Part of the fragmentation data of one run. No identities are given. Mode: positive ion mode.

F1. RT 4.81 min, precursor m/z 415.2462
125.100|100 97.104|58 189.118|48 415.245|37 227.135|31 171.108|27 107.089|22 83.087|13 135.084|11 153.095|11 149.066|10 126.104|8 143.111|8 261.120|7 81.073|7 190.121|6 79.057|6 105.037|5

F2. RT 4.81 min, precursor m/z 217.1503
97.105|100 125.099|91 83.088|82 107.089|61 79.057|37 135.084|22 93.073|21 83.052|18 81.073|17 153.094|13 91.058|12 67.058|11 197.017|11 105.073|11 117.074|9 215.025|9 119.064|9 87.045|9

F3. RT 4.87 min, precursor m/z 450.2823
227.134|100 245.145|62 125.100|39 189.118|39 415.245|31 171.107|24 397.234|24 228.138|13 97.104|12 416.248|8 246.148|8 153.096|7 107.090|7 245.076|7 263.087|6 83.088|4 135.085|4 190.121|4

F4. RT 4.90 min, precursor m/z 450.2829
227.134|100 245.146|53 189.118|48 125.100|47 415.245|28 171.107|22 228.139|17 397.230|14 97.105|11 246.148|10 107.088|10 447.251|10 416.247|9 447.281|9 83.088|8 153.093|8 163.081|7 121.105|7

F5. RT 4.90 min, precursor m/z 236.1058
105.036|100 163.080|25 95.052|9 189.049|8 171.038|7 227.067|6 77.042|6 201.050|5

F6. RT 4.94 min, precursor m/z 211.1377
105.037|100 149.064|54 95.052|13 106.040|7 77.041|6 150.068|4

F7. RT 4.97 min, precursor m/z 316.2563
85.031|100 149.063|93 105.036|39 316.257|29 257.181|14 144.106|12 150.066|11 155.148|9 86.034|4

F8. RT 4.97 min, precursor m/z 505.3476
505.347|100 227.134|12 503.307|7 245.144|6 503.278|6 295.159|5 267.166|4 261.115|4 471.268|4 125.099|3 285.108|3 181.126|3 233.083|3 283.160|2 191.113|2 163.116|2 247.091|2 453.259|2

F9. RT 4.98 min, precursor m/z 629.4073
381.325|100 399.334|29 382.327|27 345.154|16 141.021|12 363.313|12 400.339|10 557.361|9 417.347|8 575.371|7 255.215|6 373.162|6 627.354|5 627.284|5 159.031|5 260.118|4

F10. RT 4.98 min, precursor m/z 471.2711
261.116|100 233.083|22 227.134|13 262.121|13 181.128|11 125.098|10 263.084|8 189.117|8 469.290|7 285.110|7 471.267|6 259.100|6 309.097|6 163.115|6 191.111|5 387.218|5 440.200|5 299.110|5

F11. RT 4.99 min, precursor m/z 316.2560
149.063|100 85.031|83 105.036|47 316.255|18 150.067|11 257.180|11 144.105|10 155.147|5 86.034|4 106.040|4

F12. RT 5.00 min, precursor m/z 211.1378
105.036|100 149.063|43 95.051|12 77.041|6 91.057|5 106.040|4 93.073|4

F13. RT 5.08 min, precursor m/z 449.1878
449.188|100 333.101|19 133.068|11 447.246|5 229.072|5 245.142|5 189.116|5 241.147|5 227.134|4 259.162|4 334.101|4 125.099|4 139.116|4 233.083|4 149.064|3 447.283|3 203.128|3 105.036|3

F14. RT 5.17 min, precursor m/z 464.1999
149.062|100 149.025|27 105.035|15 461.260|10 215.027|9 193.090|9 461.231|8 150.065|8 125.097|8 121.031|6 153.093|6 261.120|6 161.100|5 233.084|5 462.255|5 197.017|5 163.079|5 119.089|4

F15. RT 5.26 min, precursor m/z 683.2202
353.105|100 354.107|20 387.175|11 353.234|8 353.196|7 365.139|6 366.148|5 337.109|5 338.113|4 351.216|4

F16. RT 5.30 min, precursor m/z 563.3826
563.383|100 561.345|8 227.130|5 261.110|4 323.187|4 125.098|3 245.142|2 373.191|2 277.178|1 337.113|1 447.277|1 213.115|1 262.117|1 369.208|1 217.147|1 351.221|1 171.105|1 189.116|1

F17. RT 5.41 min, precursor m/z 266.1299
237.066|100 219.055|99 114.009|36 201.046|33 208.998|33 162.993|30 190.988|28 149.050|25 144.982|25 140.006|21 167.061|21 128.987|21 126.970|20 146.998|18 165.008|16 221.071|16 225.066|16 165.045|14

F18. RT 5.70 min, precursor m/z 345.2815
85.028|100 285.206|17 144.100|14 105.033|12 345.281|10 183.174|8 163.075|8 86.032|4 133.026|4 149.058|4

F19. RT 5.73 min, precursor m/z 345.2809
85.028|100 105.033|45 163.074|36 285.205|14 144.102|14 345.283|8 183.171|7 147.116|6 229.142|6 149.059|5 86.031|5 95.048|4 95.086|4

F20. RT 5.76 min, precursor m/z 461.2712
125.096|100 459.326|100 227.128|86 245.136|84 189.111|73 273.167|41 171.100|40 97.099|34 217.142|31 107.085|20 459.265|20 443.255|17 135.079|14 153.091|13 199.137|11 397.218|11 81.070|10 246.140|10

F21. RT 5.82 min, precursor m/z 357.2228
121.027|100 105.032|57 179.069|55 163.074|54 125.095|8 107.085|7 97.099|5 84.080|4 149.061|4 95.085|4 164.078|4 81.068|4

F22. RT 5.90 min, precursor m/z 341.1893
105.032|100 163.074|96 341.189|88 285.129|18 164.076|11 109.098|10 149.058|10 269.130|9 137.093|8 259.163|8 95.083|8 121.100|7 107.083|7 149.131|7 93.067|6 215.020|6 91.054|6 145.100|6

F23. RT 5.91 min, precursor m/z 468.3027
184.071|100 104.106|23 468.302|16 124.998|7 285.238|6 185.074|6

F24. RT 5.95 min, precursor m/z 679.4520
679.452|100 365.132|16 367.206|6 337.102|6 365.224|5 366.133|4 677.440|3 335.216|3 338.103|2 337.194|2 381.127|2 366.225|2 677.385|1 677.339|1 363.117|1 249.145|1 363.208|1 125.096|1

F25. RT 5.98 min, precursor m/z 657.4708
338.103|100 339.106|94 340.110|54 337.100|53 619.215|9 341.111|8 149.057|7 334.092|7 227.125|7 469.041|6

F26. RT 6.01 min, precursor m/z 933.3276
619.216|100 620.219|36 637.227|11 621.218|11 469.040|8

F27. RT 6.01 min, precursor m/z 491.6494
334.092|100 149.057|63 105.032|40 475.100|30 371.075|13 335.095|12 215.019|11 285.060|10 389.085|9 476.103|8 197.009|7 267.050|7 150.061|7

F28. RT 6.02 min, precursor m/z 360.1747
149.057|100 105.032|30 150.061|13 201.145|5

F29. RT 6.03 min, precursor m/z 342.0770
105.032|100 149.057|68 283.022|23 238.996|21 150.981|18 212.981|18 195.007|10 168.992|9 106.035|7 150.061|7 163.073|6 95.048|6 265.006|5 176.997|4 230.991|4

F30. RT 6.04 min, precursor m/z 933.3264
619.215|100 620.218|36 637.225|12 621.217|11 469.040|9 638.229|4

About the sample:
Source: Homo sapiens
Acquired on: maXis
Preparation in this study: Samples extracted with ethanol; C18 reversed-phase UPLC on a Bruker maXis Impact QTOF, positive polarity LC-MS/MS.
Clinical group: healthy late preterm infant
Method: C18 RP-UPLC maXis Impact positive mode
Material: feces
Repository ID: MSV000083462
